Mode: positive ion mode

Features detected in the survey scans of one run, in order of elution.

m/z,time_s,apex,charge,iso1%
417.214,176,1.5e1,-,-
300.186,177,1.4e1,-,-
158.005,179,3.6e1,-,-
141.961,179,3.3e1,-,-
112.019,180,1.4e1,-,-
375.180,181,1.3e1,-,-
102.020,183,1.7e1,-,-
700.097,183,2.6e1,-,-
584.163,183,2.5e1,-,-
503.109,183,1.6e1,-,-
141.964,184,3.7e1,-,-
158.006,184,3.4e1,-,-
916.151,184,6.0e1,-,-
128.956,185,3.5e1,-,-
182.980,185,1.4e1,-,-
130.968,185,4.8e1,-,-
111.023,185,2.2e1,-,-
145.937,185,1.5e1,-,-
116.074,188,1.9e1,-,-
887.165,189,3.2e1,-,-
141.960,190,3.7e1,-,-
158.002,190,2.8e1,-,-
303.138,192,7.0e1,-,-
146.062,192,3.0e1,-,-
353.074,193,6.2e1,-,-
140.052,193,1.9e1,-,-
165.053,193,1.6e1,-,-
154.997,194,1.4e1,-,-
237.118,194,5.8e1,-,-
743.150,194,3.4e1,-,-
140.071,194,3.0e1,-,-
308.152,194,2.4e1,-,-
158.005,196,3.3e1,-,-
186.959,197,2.3e1,-,-
277.110,199,6.2e1,-,-
111.985,200,1.7e1,-,-
130.971,201,5.6e1,-,-
446.185,201,1.5e1,-,-
573.211,201,2.7e1,-,-
916.160,202,1.7e1,-,-
145.091,202,1.7e1,-,-
524.705,203,3.5e1,-,-
145.054,203,1.8e1,-,-
599.119,204,5.1e1,1,33
389.213,204,4.1e1,-,-
552.222,204,3.8e1,-,-
141.962,205,3.7e1,-,-
102.018,205,1.5e1,-,-
449.139,206,2.0e1,-,-
130.012,207,1.8e1,-,-
111.024,208,2.8e1,-,-
694.033,208,2.6e1,-,-
130.973,209,4.8e1,-,-
130.970,210,4.9e1,-,-
473.246,210,2.1e1,-,-
417.209,212,2.0e1,-,-
117.095,213,5.1e1,-,-
163.097,213,3.8e1,-,-
379.049,213,2.4e1,-,-
671.210,213,1.5e1,-,-
127.079,214,4.7e1,-,-
128.956,214,4.4e1,-,-
186.956,216,2.4e1,-,-
608.059,216,7.5e1,-,-
607.560,216,5.3e1,-,-
1216.102,216,3.3e1,-,-
634.020,217,4.8e1,-,-
595.094,217,2.2e1,-,-
582.388,217,2.1e1,-,-
501.083,218,2.5e1,-,-
727.141,220,7.2e1,-,-
212.162,220,3.8e1,-,-
444.188,221,5.5e1,-,-
565.114,221,2.1e1,-,-
457.095,221,1.9e1,-,-
111.027,221,1.9e1,-,-
128.955,222,4.4e1,-,-
637.128,222,1.4e1,-,-
383.132,223,1.4e1,-,-
437.177,223,6.6e1,-,-
102.018,223,1.4e1,-,-
420.228,224,2.2e1,-,-
420.737,224,1.6e1,-,-
130.968,224,4.1e1,-,-
406.142,226,7.3e1,-,-
452.153,226,6.8e1,-,-
145.927,226,1.3e1,-,-
335.120,226,1.3e1,-,-
1796.220,227,4.1e1,-,-
1183.166,228,4.5e1,1,74
1193.174,228,2.8e1,-,-
683.031,228,2.1e1,-,-
1199.136,228,1.9e1,-,-
682.022,228,1.6e1,-,-
607.565,228,6.6e1,-,-
681.028,228,5.7e1,-,-
651.066,228,1.7e1,-,-
1212.115,228,1.6e1,-,-
445.133,228,1.5e1,-,-
680.022,229,6.1e1,-,-
619.055,229,3.5e1,-,-
565.122,229,2.1e1,-,-
177.056,229,1.6e1,-,-
925.058,229,1.3e1,-,-
585.519,229,2.4e1,-,-
186.958,230,1.8e1,-,-
611.112,230,1.7e1,-,-
388.341,230,1.6e1,-,-
338.531,230,3.5e1,-,-
636.071,231,2.4e1,-,-
585.123,231,5.6e1,-,-
1183.192,231,3.8e1,-,-
988.256,231,2.1e1,-,-
1200.120,232,2.0e1,-,-
1764.199,232,1.7e1,-,-
1709.299,233,5.1e1,-,-
619.034,233,3.7e1,-,-
587.104,233,5.6e1,-,-
1183.131,233,5.6e1,-,-
592.076,233,3.7e1,-,-
567.905,233,3.3e1,-,-
725.037,234,1.8e1,-,-
723.041,234,7.2e1,-,-
1229.118,235,2.3e1,-,-
644.103,235,3.6e1,-,-
667.045,235,3.5e1,-,-
617.032,235,1.7e1,-,-
669.051,235,1.4e1,-,-
593.122,235,1.3e1,-,-
627.114,236,3.2e1,-,-
333.024,236,2.1e1,-,-
349.130,236,1.7e1,-,-
757.173,237,5.8e1,-,-
128.952,237,3.5e1,-,-
141.961,237,3.0e1,-,-
130.014,237,1.4e1,-,-
757.158,238,5.8e1,-,-
141.964,238,3.1e1,-,-
158.000,238,2.8e1,-,-
175.145,239,4.9e1,-,-
102.020,240,1.4e1,-,-
158.005,240,3.5e1,-,-
209.151,241,5.9e1,-,-
128.957,241,4.1e1,-,-
442.098,241,2.4e1,-,-
113.969,242,5.3e1,-,-
653.758,242,3.0e1,-,-
619.033,243,6.3e1,-,-
1153.175,243,6.1e1,-,-
665.030,243,4.9e1,-,-
1152.177,243,4.8e1,-,-
708.016,243,2.6e1,-,-
416.206,243,1.5e1,-,-
1151.201,244,6.9e1,-,-
1746.204,244,6.1e1,1,136
445.087,244,5.2e1,-,-
246.185,244,3.5e1,-,-
529.086,244,2.5e1,-,-
437.971,245,7.0e1,-,-
1294.083,245,5.2e1,-,-
433.992,246,7.3e1,-,-
787.166,246,5.8e1,-,-
925.119,246,3.1e1,-,-
435.996,246,3.0e1,-,-
640.232,246,3.2e1,-,-
102.021,246,1.3e1,-,-
840.023,247,2.5e1,-,-
322.167,247,3.9e1,-,-
401.132,247,1.7e1,-,-
151.041,248,5.5e1,-,-
431.074,248,4.3e1,-,-
169.977,248,1.4e1,-,-
622.230,248,1.4e1,-,-
619.034,249,7.4e1,-,-
592.072,249,7.1e1,2,55
618.023,250,7.3e1,-,-
1694.317,250,6.3e1,-,-
664.023,250,5.2e1,-,-
589.079,250,2.9e1,-,-
1151.178,250,5.0e1,1,65
565.674,250,3.0e1,-,-
330.535,250,2.6e1,-,-
1749.242,250,1.7e1,-,-
583.077,250,1.3e1,-,-
551.101,251,4.8e1,-,-
232.183,251,1.6e1,-,-
181.048,251,6.9e1,-,-
484.204,252,5.7e1,-,-
577.115,253,4.3e1,-,-
757.171,254,6.3e1,-,-
634.189,254,4.6e1,-,-
655.145,254,4.5e1,-,-
141.962,254,3.5e1,-,-
330.227,254,3.3e1,-,-
610.222,255,5.8e1,-,-
611.117,255,5.8e1,-,-
340.060,255,1.5e1,-,-
186.950,256,1.9e1,-,-
470.222,257,3.2e1,-,-
529.009,257,3.1e1,-,-
